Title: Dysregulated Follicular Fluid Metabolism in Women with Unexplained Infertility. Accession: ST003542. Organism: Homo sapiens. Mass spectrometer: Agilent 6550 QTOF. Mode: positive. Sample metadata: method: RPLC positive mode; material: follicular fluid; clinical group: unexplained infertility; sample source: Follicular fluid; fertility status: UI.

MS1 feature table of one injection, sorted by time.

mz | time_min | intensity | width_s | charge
162.051 | 4.50 | 1.2e3 | 34 | -
289.121 | 4.50 | 1.2e3 | 16 | -
150.109 | 4.50 | 1.1e3 | 21 | -
233.076 | 4.50 | 1.0e3 | 37 | -
185.116 | 4.50 | 9.9e2 | 30 | -
141.051 | 4.50 | 9.8e2 | 30 | -
315.010 | 4.50 | 9.1e2 | 53 | -
114.981 | 4.50 | 8.9e2 | 26 | -
172.986 | 4.50 | 8.4e2 | 40 | -
257.137 | 4.50 | 7.9e2 | 25 | -
316.170 | 4.58 | 3.5e3 | 21 | -
181.082 | 4.58 | 3.1e3 | 45 | -
153.089 | 4.58 | 2.9e3 | 34 | -
133.083 | 4.58 | 2.7e3 | 25 | -
125.094 | 4.58 | 2.7e3 | 34 | -
274.161 | 4.58 | 2.5e3 | 21 | -
193.082 | 4.58 | 2.1e3 | 25 | -
284.201 | 4.58 | 1.9e3 | 26 | -
271.151 | 4.58 | 1.4e3 | 57 | -
202.103 | 4.58 | 1.3e3 | 26 | -
257.040 | 4.58 | 1.2e3 | 25 | -
171.100 | 4.58 | 1.1e3 | 16 | -
223.092 | 4.58 | 1.1e3 | 25 | -
169.120 | 4.58 | 1.1e3 | 33 | -
360.231 | 4.58 | 9.7e2 | 35 | -
199.091 | 4.58 | 9.2e2 | 56 | -
291.191 | 4.64 | 4.8e3 | 22 | -
281.100 | 4.64 | 2.1e3 | 22 | -
163.117 | 4.64 | 1.9e3 | 30 | -
286.161 | 4.64 | 1.8e3 | 22 | -
216.155 | 4.64 | 1.3e3 | 36 | -
276.176 | 4.64 | 1.2e3 | 17 | -
279.117 | 4.64 | 1.1e3 | 27 | -
236.126 | 4.64 | 7.8e2 | 26 | -
269.087 | 4.64 | 7.3e2 | 39 | -
213.143 | 4.72 | 6.5e3 | 13 | -
283.099 | 4.72 | 9.9e2 | 21 | -
311.142 | 4.72 | 8.7e2 | 36 | -
404.258 | 4.79 | 3.3e3 | 18 | -
295.147 | 4.79 | 1.6e3 | 32 | -
